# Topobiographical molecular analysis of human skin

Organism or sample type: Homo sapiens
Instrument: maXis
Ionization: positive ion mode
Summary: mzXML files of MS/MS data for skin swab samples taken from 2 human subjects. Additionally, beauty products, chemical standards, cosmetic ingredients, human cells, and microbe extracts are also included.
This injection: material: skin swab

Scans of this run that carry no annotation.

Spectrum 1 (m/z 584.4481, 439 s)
117.0907 <2>, 133.0836 <15>, 161.1143 <3>, 177.1097 <13>, 221.1372 <9>, 222.1327 <2>, 239.1489 <2>, 241.2514 <5>, 265.1628 <3>, 285.2748 <15>, 286.2843 <3>, 309.1878 <5>, 329.3024 <8>, 330.3105 <2>, 371.2256 <16>, 372.2279 <5>, 461.3920 <3>, 479.3938 <2>, 523.4146 <2>, 567.4449 <100>, 568.4507 <28>, 569.4505 <7>, 581.3615 <11>, 582.3672 <10>

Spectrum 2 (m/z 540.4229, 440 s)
133.0842 <11>, 177.1105 <14>, 178.1133 <2>, 197.2245 <2>, 221.1366 <7>, 239.1504 <2>, 241.2474 <3>, 265.1609 <4>, 283.1714 <3>, 285.2772 <9>, 286.2790 <2>, 309.1879 <2>, 327.1994 <17>, 328.2029 <4>, 329.3034 <5>, 330.3061 <3>, 369.1405 <3>, 391.3363 <2>, 435.3670 <4>, 479.3946 <4>, 523.4191 <100>, 524.4219 <35>, 525.4255 <5>, 526.4331 <2>

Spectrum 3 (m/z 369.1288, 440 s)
105.0303 <68>, 106.0365 <19>, 123.0117 <17>, 123.0450 <19>, 129.0193 <23>, 159.0623 <21>, 167.0012 <32>, 177.0895 <69>, 183.0989 <21>, 185.0116 <17>, 197.9983 <16>, 215.0164 <17>, 221.0288 <18>, 227.1237 <16>, 257.0597 <19>, 260.0776 <16>, 268.2560 <18>, 275.0796 <16>, 308.1259 <31>, 308.2934 <16>, 325.1014 <19>, 336.7540 <17>, 337.2357 <17>, 346.2327 <23>, 361.0911 <32>, 366.1355 <100>, 367.1392 <74>, 367.2003 <18>

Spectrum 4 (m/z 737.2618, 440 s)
105.0303 <47>, 117.0871 <29>, 177.1102 <29>, 202.0020 <28>, 205.0795 <24>, 209.1136 <28>, 213.1406 <31>, 232.0724 <81>, 234.1434 <38>, 250.0845 <100>, 253.1160 <29>, 293.1233 <31>, 312.2963 <27>, 319.0679 <26>, 337.1043 <51>, 341.2455 <27>, 362.2027 <34>, 365.1288 <45>, 366.1551 <26>, 366.1855 <27>, 377.1280 <29>, 378.1312 <28>, 470.0053 <28>, 498.2307 <24>, 554.2445 <29>, 667.3942 <28>, 735.3471 <26>, 735.4694 <31>

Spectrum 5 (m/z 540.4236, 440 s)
117.0903 <2>, 133.0845 <14>, 177.1102 <12>, 221.1371 <8>, 239.1461 <2>, 285.2766 <7>, 309.1858 <2>, 327.1990 <15>, 328.2026 <3>, 329.3041 <9>, 330.3064 <4>, 435.3680 <3>, 479.3903 <3>, 523.4185 <100>, 524.4226 <31>, 525.4250 <6>

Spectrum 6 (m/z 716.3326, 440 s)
105.0323 <32>, 106.0345 <3>, 111.0424 <5>, 123.0423 <7>, 129.0515 <2>, 177.0892 <100>, 178.0933 <14>, 183.0999 <2>, 337.1066 <4>, 377.1944 <57>, 378.1976 <13>, 379.2013 <3>, 505.2426 <12>, 523.2570 <4>, 577.3002 <13>, 578.2983 <3>, 579.3046 <3>, 699.3411 <7>, 700.3478 <2>

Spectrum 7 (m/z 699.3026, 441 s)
105.0316 <23>, 106.0351 <5>, 109.1048 <5>, 111.0418 <4>, 123.0422 <5>, 125.0946 <4>, 133.0796 <5>, 163.0722 <26>, 177.0901 <100>, 178.0951 <16>, 183.1017 <4>, 199.1190 <6>, 201.1107 <5>, 232.0673 <5>, 337.1009 <28>, 338.1056 <7>, 343.1467 <16>, 377.1935 <57>, 378.1969 <24>, 403.2843 <5>, 417.2779 <6>, 503.3430 <6>, 505.2403 <10>, 506.2450 <7>, 559.7205 <5>, 577.2960 <20>, 578.3042 <8>, 697.5327 <6>

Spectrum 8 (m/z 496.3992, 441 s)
133.0838 <13>, 177.1111 <8>, 221.1365 <3>, 283.1727 <16>, 284.1766 <3>, 285.2766 <10>, 329.3030 <4>, 435.3649 <2>, 479.3926 <100>, 480.3962 <24>, 481.3973 <4>

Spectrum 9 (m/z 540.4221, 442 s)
121.0987 <6>, 131.0667 <5>, 133.0827 <20>, 141.1571 <5>, 147.1097 <5>, 177.1080 <16>, 197.2274 <7>, 223.1474 <5>, 229.9340 <5>, 236.9661 <5>, 241.2452 <6>, 253.2174 <6>, 265.1629 <16>, 271.2603 <5>, 283.1731 <6>, 285.2759 <16>, 311.1732 <5>, 311.2960 <6>, 327.1985 <24>, 329.2992 <16>, 434.7914 <5>, 436.7794 <5>, 444.4833 <5>, 499.0301 <5>, 507.5132 <6>, 523.4182 <100>, 524.4177 <43>, 525.4134 <15>

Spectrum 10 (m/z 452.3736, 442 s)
112.0841 <4>, 125.1289 <3>, 133.0837 <24>, 134.0912 <5>, 141.1122 <3>, 141.1643 <3>, 151.0952 <5>, 177.1119 <10>, 197.2269 <3>, 221.1359 <2>, 239.1472 <36>, 240.1515 <6>, 241.2514 <4>, 285.2745 <6>, 329.3012 <7>, 330.3167 <2>, 347.3147 <2>, 365.1387 <3>, 369.1441 <2>, 391.3400 <5>, 392.3362 <2>, 435.3665 <100>, 436.3698 <36>, 437.3754 <3>, 438.3750 <2>

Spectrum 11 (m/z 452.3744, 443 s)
133.0836 <22>, 141.1611 <2>, 177.1103 <10>, 197.2245 <4>, 221.1373 <5>, 239.1466 <30>, 240.1493 <3>, 241.2482 <4>, 285.2764 <8>, 329.3010 <3>, 347.3132 <2>, 435.3665 <100>, 436.3685 <24>, 437.3737 <6>

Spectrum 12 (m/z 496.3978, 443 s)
90.0605 <4>, 91.0537 <4>, 105.0331 <4>, 128.1492 <4>, 133.0837 <23>, 177.0899 <7>, 177.1112 <14>, 178.1108 <4>, 183.2094 <4>, 195.1217 <4>, 221.1331 <7>, 247.1732 <4>, 261.1048 <5>, 262.1853 <4>, 265.1610 <7>, 283.1737 <26>, 284.2212 <4>, 285.2790 <9>, 286.2801 <7>, 329.3033 <13>, 337.0972 <4>, 339.1225 <4>, 348.3113 <8>, 391.3442 <5>, 402.0794 <4>, 479.3940 <100>, 480.3964 <27>, 481.3984 <10>

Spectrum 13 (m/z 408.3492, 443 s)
97.0984 <3>, 107.0680 <4>, 133.0844 <24>, 141.1595 <3>, 151.0945 <6>, 177.1104 <15>, 195.1208 <52>, 196.1244 <5>, 197.2233 <3>, 251.0461 <14>, 252.0480 <3>, 285.2733 <8>, 303.2803 <2>, 329.3073 <2>, 330.3238 <2>, 347.3152 <3>, 363.3206 <2>, 391.3401 <100>, 392.3441 <28>, 393.3459 <10>

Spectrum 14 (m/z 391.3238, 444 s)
95.0890 <8>, 107.0686 <7>, 111.1116 <6>, 112.0925 <9>, 127.1469 <6>, 133.0848 <39>, 134.0853 <7>, 149.0184 <10>, 151.0962 <7>, 153.0695 <7>, 157.0030 <7>, 175.0112 <10>, 175.0910 <8>, 177.1117 <20>, 178.9769 <6>, 187.1104 <6>, 195.1192 <60>, 196.1217 <6>, 197.2242 <7>, 200.0937 <7>, 233.0356 <12>, 234.0401 <8>, 241.2489 <7>, 251.0447 <100>, 253.0465 <6>, 348.3225 <9>, 353.2825 <7>, 375.1994 <9>

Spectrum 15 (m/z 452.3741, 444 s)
117.0871 <7>, 133.0857 <16>, 142.1675 <8>, 151.0518 <8>, 153.0523 <7>, 155.1773 <13>, 159.1176 <7>, 177.1138 <12>, 195.1274 <9>, 221.1354 <7>, 227.2287 <9>, 239.1466 <31>, 248.0022 <8>, 248.2089 <11>, 250.1799 <9>, 251.0470 <13>, 259.0816 <8>, 263.2488 <7>, 273.0246 <9>, 285.2720 <21>, 324.1702 <8>, 407.3429 <7>, 413.1828 <19>, 414.1866 <13>, 435.3651 <100>, 436.3695 <12>, 450.3402 <8>, 450.7844 <7>

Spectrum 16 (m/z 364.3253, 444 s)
89.0577 <3>, 107.0318 <3>, 113.1305 <3>, 125.1266 <3>, 127.1465 <9>, 133.0844 <38>, 135.0986 <3>, 139.1447 <3>, 141.0225 <4>, 141.1586 <3>, 149.1306 <3>, 151.0371 <4>, 151.0948 <95>, 152.0992 <9>, 154.1093 <4>, 164.0748 <3>, 165.0886 <3>, 171.0267 <3>, 197.2231 <10>, 209.0189 <3>, 243.1017 <5>, 285.2770 <7>, 307.1566 <3>, 321.1085 <4>, 335.7516 <4>, 347.3141 <100>, 348.3141 <32>, 349.3065 <4>

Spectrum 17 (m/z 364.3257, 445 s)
89.0595 <7>, 96.9593 <6>, 105.0347 <7>, 116.9946 <6>, 133.0828 <36>, 141.1689 <9>, 149.0232 <8>, 150.0297 <6>, 150.0842 <6>, 151.0951 <100>, 152.0972 <8>, 163.0748 <13>, 164.0760 <11>, 165.0762 <6>, 195.1107 <6>, 197.2200 <5>, 217.1679 <8>, 243.0983 <18>, 284.8282 <8>, 285.2730 <6>, 286.2812 <6>, 315.1495 <6>, 347.3115 <44>, 348.3167 <11>

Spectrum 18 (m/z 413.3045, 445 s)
121.1009 <33>, 131.0849 <42>, 141.0744 <40>, 144.0965 <35>, 154.9619 <32>, 166.9843 <38>, 172.0578 <35>, 203.9934 <35>, 239.2300 <38>, 253.1129 <43>, 269.1621 <33>, 273.0290 <100>, 274.0269 <23>, 275.1939 <33>, 299.9862 <32>, 310.1604 <35>, 323.2187 <33>, 342.0577 <37>, 347.1049 <42>, 362.2738 <32>, 388.2747 <33>, 393.3448 <38>, 395.3672 <30>, 397.3651 <35>, 411.1114 <38>, 411.3154 <30>, 411.3815 <33>

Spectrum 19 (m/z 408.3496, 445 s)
133.0842 <7>, 141.0697 <7>, 141.1665 <6>, 153.0679 <11>, 157.1051 <6>, 172.1360 <9>, 173.1408 <6>, 175.0142 <8>, 177.0916 <8>, 177.1096 <6>, 191.1789 <9>, 195.1218 <14>, 196.1228 <11>, 197.0120 <6>, 229.1899 <9>, 233.0348 <10>, 251.0431 <100>, 252.0469 <30>, 253.0594 <6>, 279.0729 <6>, 283.2065 <6>, 320.1948 <6>, 347.1080 <6>, 365.1364 <6>, 391.2067 <8>, 391.3422 <34>, 392.3396 <10>, 393.3362 <8>

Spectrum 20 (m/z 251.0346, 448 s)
95.0464 <43>, 99.0832 <29>, 100.9741 <22>, 140.0632 <23>, 145.0623 <21>, 150.0466 <16>, 151.0518 <26>, 152.0601 <100>, 153.0672 <33>, 154.0649 <21>, 168.0569 <27>, 169.0641 <20>, 180.0664 <24>, 193.1551 <26>, 210.9838 <21>, 215.0228 <29>, 224.0839 <20>, 232.0700 <21>, 233.0338 <18>, 234.2237 <21>, 249.0272 <24>

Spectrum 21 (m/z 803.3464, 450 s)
135.1148 <5>, 199.1330 <7>, 203.1765 <4>, 207.0317 <5>, 227.0639 <4>, 229.8073 <5>, 251.0477 <16>, 252.0474 <8>, 273.0289 <6>, 274.0317 <4>, 283.2657 <9>, 288.1698 <5>, 295.1881 <4>, 320.2481 <4>, 348.1072 <4>, 359.1888 <4>, 365.1305 <6>, 366.1287 <4>, 409.2109 <5>, 411.2202 <5>, 413.1832 <100>, 414.1872 <17>, 415.1852 <5>, 713.2923 <5>, 734.9755 <4>, 743.8741 <5>, 770.4462 <5>, 799.5411 <5>

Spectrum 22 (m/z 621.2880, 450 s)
105.0296 <14>, 111.0404 <38>, 124.0481 <16>, 177.0299 <19>, 177.0939 <16>, 184.0715 <18>, 201.1045 <13>, 211.1657 <17>, 227.1957 <15>, 233.0736 <100>, 234.0847 <17>, 235.0814 <15>, 273.1726 <19>, 275.0818 <18>, 303.2180 <14>, 305.0729 <16>, 323.1401 <15>, 345.1202 <14>, 365.1310 <21>, 378.1960 <24>, 396.3592 <15>, 399.1999 <17>, 413.1810 <20>, 483.4054 <14>, 485.2518 <17>, 583.3560 <14>, 601.3301 <15>, 619.3423 <17>

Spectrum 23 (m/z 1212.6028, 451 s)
105.0297 <20>, 111.0419 <17>, 112.0450 <11>, 129.0551 <16>, 177.0878 <60>, 178.0932 <10>, 183.1006 <15>, 189.1243 <12>, 195.0996 <16>, 201.1113 <100>, 202.1155 <19>, 255.1590 <25>, 273.1685 <43>, 377.1937 <28>, 378.1946 <12>, 401.2159 <54>, 402.2157 <12>, 559.2831 <15>, 599.2744 <31>, 600.2886 <18>, 728.7632 <10>, 745.3362 <20>, 799.3948 <15>, 841.4174 <21>, 945.4335 <13>, 1095.5868 <13>, 1195.6340 <14>, 1196.6110 <11>

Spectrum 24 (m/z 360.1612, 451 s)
89.1158 <2>, 92.0582 <3>, 104.9685 <2>, 105.0323 <36>, 163.0741 <100>, 164.0759 <13>, 165.0755 <2>, 193.1175 <2>

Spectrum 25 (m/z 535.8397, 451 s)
93.0681 <10>, 141.1139 <15>, 142.1391 <12>, 177.1092 <10>, 221.1369 <13>, 232.1291 <10>, 254.1356 <10>, 265.2525 <12>, 309.2759 <100>, 310.2768 <24>, 310.3390 <10>, 337.1045 <21>, 393.2078 <15>, 395.1489 <9>, 453.3933 <14>, 454.1125 <9>, 457.3454 <100>, 458.3547 <32>, 518.2515 <9>, 524.8730 <43>, 525.3774 <32>, 525.8660 <13>, 527.3433 <23>, 527.8510 <20>, 528.3527 <13>, 528.8508 <9>, 533.3828 <84>, 533.8859 <66>

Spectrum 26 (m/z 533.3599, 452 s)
101.0600 <16>, 111.0781 <15>, 123.0404 <13>, 133.0850 <26>, 141.1110 <74>, 196.0839 <14>, 221.1353 <22>, 265.1609 <17>, 287.7008 <16>, 295.7041 <19>, 296.7580 <13>, 309.2751 <100>, 310.2785 <36>, 349.1949 <13>, 393.2147 <13>, 435.3714 <20>, 436.3688 <24>, 452.3925 <53>, 453.3870 <16>, 457.3449 <59>, 513.3163 <13>, 520.0091 <16>, 524.8693 <44>, 525.3669 <60>, 525.8725 <14>, 527.3467 <33>, 527.8410 <20>, 531.3136 <17>

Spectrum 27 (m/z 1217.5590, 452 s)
177.0905 <48>, 201.1052 <100>, 242.9188 <46>, 255.1604 <40>, 256.1555 <36>, 309.2332 <40>, 337.1081 <78>, 377.2117 <40>, 399.1835 <52>, 413.3274 <50>, 431.2126 <40>, 474.2953 <38>, 563.2584 <42>, 571.2847 <58>, 599.2793 <54>, 648.9189 <54>, 655.3516 <52>, 671.1677 <46>, 710.2265 <38>, 745.3501 <48>, 746.3542 <52>, 841.4130 <42>, 843.4041 <40>, 1004.7496 <48>, 1182.0392 <40>, 1195.2271 <42>, 1211.0883 <40>, 1213.6730 <52>

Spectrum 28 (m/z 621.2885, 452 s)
105.0288 <67>, 113.0945 <38>, 124.0769 <49>, 129.0555 <47>, 137.1282 <42>, 145.0958 <38>, 149.0588 <64>, 157.0827 <38>, 201.1102 <51>, 210.1471 <40>, 211.9378 <47>, 233.0767 <100>, 267.9338 <44>, 309.1319 <42>, 365.1381 <67>, 377.3250 <36>, 399.1810 <44>, 416.1941 <36>, 418.2040 <38>, 442.7495 <36>, 457.4019 <38>, 505.3253 <36>, 564.9631 <38>, 571.0803 <38>, 587.4399 <38>, 617.7748 <38>, 618.3383 <38>, 619.4449 <36>

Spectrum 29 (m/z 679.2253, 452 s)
337.1021 <55>, 338.1055 <15>, 339.1059 <4>, 365.1344 <100>, 366.1362 <29>, 367.1346 <5>, 581.2386 <2>

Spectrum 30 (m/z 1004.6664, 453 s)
133.0867 <9>, 151.1104 <9>, 162.0982 <8>, 175.1120 <11>, 177.1075 <11>, 223.0968 <8>, 305.1458 <8>, 307.2471 <11>, 309.2744 <100>, 310.2788 <11>, 311.2994 <13>, 337.1008 <10>, 338.9870 <9>, 363.1749 <9>, 417.1924 <10>, 469.6823 <8>, 498.5859 <8>, 525.3315 <8>, 563.7209 <9>, 613.9412 <8>, 648.0632 <10>, 653.9832 <8>, 664.7755 <8>, 739.7154 <9>, 753.5737 <8>, 826.1256 <9>, 839.0791 <9>, 985.0712 <9>

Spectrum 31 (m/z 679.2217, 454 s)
337.1032 <49>, 338.1063 <11>, 365.1339 <100>, 366.1368 <27>, 367.1392 <4>

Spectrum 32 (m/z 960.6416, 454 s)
93.0699 <14>, 109.0917 <5>, 122.0807 <6>, 133.0929 <6>, 135.1146 <5>, 143.1076 <6>, 146.9841 <6>, 187.0748 <6>, 201.1438 <5>, 221.0819 <5>, 221.1351 <10>, 261.1141 <6>, 273.1428 <5>, 309.2763 <100>, 310.2771 <27>, 321.2341 <5>, 341.1094 <5>, 360.2480 <6>, 519.3514 <6>, 620.4456 <6>, 623.4254 <5>, 693.9376 <5>, 890.5469 <5>, 938.9056 <6>, 943.6451 <12>, 943.6908 <9>, 957.6622 <8>, 957.9993 <10>

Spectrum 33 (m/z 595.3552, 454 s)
141.1097 <56>, 146.1080 <63>, 161.0114 <47>, 178.9979 <49>, 221.1292 <53>, 233.0676 <60>, 235.9660 <56>, 239.1283 <56>, 251.1261 <53>, 253.1851 <51>, 260.1096 <51>, 263.2323 <53>, 275.1673 <49>, 276.2600 <49>, 281.1323 <47>, 283.2605 <100>, 303.9070 <47>, 313.2384 <47>, 322.1041 <49>, 337.1081 <58>, 341.2783 <47>, 353.1288 <53>, 365.1305 <74>, 404.3665 <84>, 553.3599 <51>, 556.4113 <51>, 584.2874 <49>, 593.4443 <51>

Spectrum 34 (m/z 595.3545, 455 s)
102.0898 <85>, 117.0956 <85>, 145.0139 <79>, 160.1145 <61>, 167.0021 <79>, 177.0905 <58>, 251.1207 <100>, 255.1854 <61>, 277.2058 <67>, 279.2287 <61>, 281.2222 <67>, 283.1392 <91>, 297.2168 <61>, 305.7466 <70>, 342.7600 <79>, 397.3805 <58>, 424.9760 <70>, 425.3860 <61>, 447.2491 <58>, 447.2954 <58>, 451.4551 <58>, 452.7276 <67>, 457.2865 <58>, 477.2523 <64>, 547.2640 <58>, 553.1868 <67>, 579.3430 <73>, 582.4145 <61>

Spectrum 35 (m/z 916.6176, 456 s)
155.1029 <12>, 175.9849 <13>, 177.1104 <19>, 245.9380 <13>, 247.9324 <16>, 249.9333 <15>, 250.9138 <21>, 309.2760 <100>, 310.2839 <17>, 319.9306 <16>, 320.9131 <14>, 321.9298 <29>, 342.9185 <19>, 359.9425 <12>, 413.9269 <18>, 431.9380 <13>, 433.9391 <19>, 451.9531 <14>, 453.9486 <26>, 543.9537 <17>, 545.9551 <40>, 565.9623 <44>, 583.9801 <19>, 657.9742 <24>, 677.9703 <47>, 789.9862 <86>, 900.6307 <12>, 912.5724 <13>

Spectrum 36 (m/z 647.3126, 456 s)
135.1055 <5>, 178.9980 <5>, 195.0995 <5>, 239.0823 <5>, 251.0421 <6>, 273.2875 <4>, 287.1457 <6>, 303.2489 <4>, 313.3071 <4>, 315.1310 <5>, 337.1032 <100>, 338.1028 <8>, 351.2784 <5>, 366.1360 <7>, 367.1791 <5>, 409.2267 <5>, 427.3527 <6>, 457.2570 <5>, 466.8125 <4>, 483.8641 <5>, 487.3164 <5>, 525.3495 <5>, 527.3973 <14>, 528.3887 <4>, 530.2230 <5>, 567.3804 <7>, 568.4673 <4>, 639.4471 <6>

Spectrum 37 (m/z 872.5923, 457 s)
119.0855 <12>, 133.0864 <14>, 137.0909 <11>, 152.1337 <13>, 163.0691 <11>, 175.1014 <13>, 204.1439 <14>, 213.1464 <13>, 265.1812 <14>, 303.1140 <12>, 309.2745 <100>, 309.3171 <11>, 310.2826 <53>, 322.2472 <12>, 353.2226 <12>, 353.3160 <12>, 365.1355 <41>, 370.2563 <14>, 416.0724 <12>, 418.2042 <12>, 457.2474 <20>, 531.3500 <11>, 602.7120 <16>, 605.3995 <12>, 844.5187 <13>, 855.6065 <12>, 856.5952 <20>, 868.9534 <13>

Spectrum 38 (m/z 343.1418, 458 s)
105.0320 <47>, 105.0622 <4>, 106.0314 <6>, 127.0084 <3>, 140.1126 <3>, 159.1175 <3>, 161.1276 <3>, 163.0738 <100>, 164.0762 <19>, 164.9839 <4>, 165.0784 <4>, 168.1476 <4>, 185.1574 <4>, 206.1201 <4>, 221.0200 <3>, 233.0738 <3>, 256.1999 <3>, 275.1708 <3>, 301.1427 <2>, 327.0768 <2>, 331.2096 <5>, 332.2344 <3>, 341.2566 <3>

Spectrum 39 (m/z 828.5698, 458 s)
87.0410 <9>, 135.1125 <8>, 173.1504 <26>, 188.0961 <10>, 222.1446 <8>, 231.1922 <10>, 252.8820 <8>, 281.1759 <9>, 289.2386 <12>, 309.1948 <9>, 309.2756 <100>, 310.2776 <22>, 311.2897 <9>, 326.9431 <8>, 335.2835 <12>, 377.8968 <9>, 463.2585 <9>, 513.2235 <11>, 522.0603 <9>, 531.3455 <9>, 535.3585 <10>, 672.1519 <10>, 794.5300 <9>, 811.5871 <21>, 812.5784 <26>, 825.9662 <10>, 826.5364 <11>, 827.0287 <9>

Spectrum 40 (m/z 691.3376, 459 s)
140.0797 <17>, 151.0298 <21>, 179.0327 <18>, 199.1329 <18>, 239.0894 <41>, 240.0918 <21>, 265.0945 <19>, 265.1683 <18>, 283.2614 <17>, 295.6938 <19>, 309.1493 <20>, 310.9732 <20>, 337.1058 <27>, 352.2032 <18>, 366.1400 <25>, 377.2053 <19>, 379.1655 <19>, 381.1128 <22>, 413.2901 <27>, 425.8212 <19>, 439.3508 <26>, 458.3761 <18>, 528.3845 <23>, 571.4145 <100>, 590.4299 <27>, 591.4453 <31>, 603.3369 <20>, 689.4619 <27>

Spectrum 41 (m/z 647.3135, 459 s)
108.0833 <6>, 109.0611 <5>, 133.0842 <5>, 149.0590 <15>, 153.1359 <6>, 184.9248 <5>, 185.1439 <5>, 219.0735 <5>, 227.1268 <5>, 228.1526 <6>, 255.2302 <5>, 297.7589 <6>, 308.1434 <6>, 314.3199 <6>, 337.1037 <100>, 338.1058 <9>, 351.1928 <6>, 365.1244 <7>, 425.3127 <6>, 446.4007 <6>, 527.3896 <16>, 528.3911 <7>, 567.4417 <7>, 568.4370 <5>, 584.4247 <5>, 603.4235 <7>, 608.4290 <6>, 625.4298 <11>

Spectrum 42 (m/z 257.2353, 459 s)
89.0585 <24>, 97.0650 <25>, 101.0582 <29>, 103.0733 <49>, 109.1018 <25>, 111.0801 <27>, 115.0565 <22>, 117.0885 <100>, 123.0404 <22>, 125.0901 <28>, 131.1029 <22>, 135.1134 <60>, 145.1185 <47>, 149.1324 <37>, 153.1241 <81>, 163.0728 <79>, 163.1443 <24>, 164.0760 <23>, 173.1525 <46>, 195.2023 <23>, 199.1624 <24>, 201.1866 <28>, 205.1763 <24>, 207.1432 <25>, 215.1966 <23>, 219.2106 <33>, 237.2211 <32>, 239.1254 <25>

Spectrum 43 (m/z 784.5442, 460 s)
102.0678 <8>, 118.0917 <7>, 135.1170 <9>, 221.1360 <14>, 223.1472 <7>, 254.3035 <8>, 264.2010 <7>, 297.1485 <8>, 298.6755 <7>, 309.2768 <100>, 310.2821 <14>, 313.2034 <9>, 365.1321 <17>, 383.3113 <7>, 402.9288 <8>, 422.3859 <7>, 479.3528 <7>, 525.3359 <9>, 526.2979 <8>, 529.4726 <7>, 553.2433 <7>, 750.4821 <7>, 767.5590 <13>, 767.6541 <7>, 768.5466 <21>, 780.4236 <8>, 781.4644 <41>, 782.4681 <11>

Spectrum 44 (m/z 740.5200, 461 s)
95.1171 <6>, 101.0839 <6>, 111.1173 <6>, 123.1543 <6>, 177.1660 <12>, 190.1793 <7>, 237.1817 <8>, 239.1825 <9>, 267.2637 <7>, 272.1686 <6>, 277.2970 <6>, 306.7867 <6>, 309.3730 <100>, 310.3774 <23>, 327.3125 <7>, 337.2061 <61>, 339.2164 <6>, 343.0343 <9>, 367.2457 <7>, 397.2726 <6>, 449.9180 <8>, 467.5017 <6>, 559.5255 <6>, 644.6227 <6>, 706.6556 <6>, 723.7572 <13>, 724.7502 <6>, 737.6443 <8>

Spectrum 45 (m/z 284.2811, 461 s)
99.0768 <73>, 111.1111 <73>, 129.9426 <81>, 136.1579 <73>, 150.0697 <73>, 172.0730 <77>, 191.0468 <81>, 209.1797 <85>, 214.2254 <88>, 215.2598 <81>, 263.2383 <100>, 270.2661 <81>

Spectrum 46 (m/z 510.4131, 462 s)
105.1022 <9>, 107.1427 <6>, 133.1696 <13>, 134.1709 <5>, 158.1985 <5>, 177.2243 <4>, 195.2397 <6>, 205.1496 <6>, 210.2657 <5>, 221.2749 <12>, 245.3039 <7>, 250.7411 <6>, 263.0959 <6>, 283.3487 <14>, 362.8553 <6>, 365.3619 <6>, 368.4188 <6>, 403.4316 <6>, 450.0648 <6>, 465.6709 <8>, 477.6896 <6>, 486.1292 <5>, 493.7208 <100>, 494.7221 <24>, 495.7265 <7>, 508.7355 <5>

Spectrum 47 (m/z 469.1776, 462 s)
89.1140 <13>, 105.0988 <16>, 161.0964 <13>, 177.2031 <26>, 178.2049 <13>, 203.0697 <13>, 228.1769 <13>, 233.2183 <14>, 239.2060 <14>, 274.2076 <13>, 275.2570 <28>, 329.3768 <13>, 367.3431 <14>, 379.3408 <31>, 379.4481 <14>, 398.4737 <13>, 425.6557 <13>, 426.9861 <14>, 427.4680 <16>, 428.4725 <14>, 439.4579 <15>, 440.4507 <14>, 449.6668 <100>, 450.6692 <57>, 451.6714 <19>, 453.7726 <14>, 457.4616 <13>, 466.7046 <97>

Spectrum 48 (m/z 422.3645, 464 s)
94.9204 <4>, 99.1108 <4>, 107.0646 <5>, 109.0611 <4>, 111.1158 <4>, 112.0840 <5>, 133.0850 <19>, 141.1584 <4>, 149.0232 <5>, 175.0120 <5>, 177.1081 <16>, 195.1211 <33>, 196.1240 <12>, 211.2394 <9>, 212.2418 <5>, 233.0374 <4>, 251.0447 <23>, 255.2702 <4>, 261.0983 <4>, 278.1768 <5>, 283.1495 <4>, 299.2943 <11>, 321.3091 <5>, 366.1398 <4>, 405.3532 <100>, 405.4390 <4>, 406.3578 <31>, 407.3642 <8>

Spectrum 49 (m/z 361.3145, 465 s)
105.0327 <33>, 106.0370 <5>, 151.0928 <4>, 163.0739 <100>, 164.0754 <16>

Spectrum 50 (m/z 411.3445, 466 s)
107.0482 <46>, 126.9591 <38>, 129.0692 <40>, 143.0816 <62>, 147.1145 <42>, 155.1426 <50>, 157.0702 <38>, 161.1277 <42>, 163.0793 <38>, 177.0865 <100>, 181.1030 <46>, 191.1844 <46>, 213.1639 <56>, 229.1478 <50>, 251.0517 <42>, 252.0503 <60>, 253.0528 <38>, 273.2548 <38>, 339.2177 <46>, 340.2255 <44>, 347.1101 <58>, 348.1110 <63>, 363.2470 <38>, 374.3880 <38>, 378.2989 <42>, 396.4234 <58>, 397.4167 <44>, 409.2588 <69>

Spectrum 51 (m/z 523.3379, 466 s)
113.0713 <17>, 132.0769 <21>, 133.0979 <20>, 145.1221 <19>, 223.0909 <19>, 227.1238 <27>, 246.1428 <23>, 249.1683 <19>, 263.2294 <22>, 309.2780 <19>, 313.2634 <17>, 315.2688 <23>, 331.1590 <18>, 341.2493 <18>, 350.1876 <18>, 365.0756 <18>, 404.2350 <25>, 439.0966 <19>, 441.2198 <17>, 457.1212 <19>, 467.3542 <17>, 507.4376 <12>, 521.2107 <100>, 521.3334 <29>, 521.4540 <13>
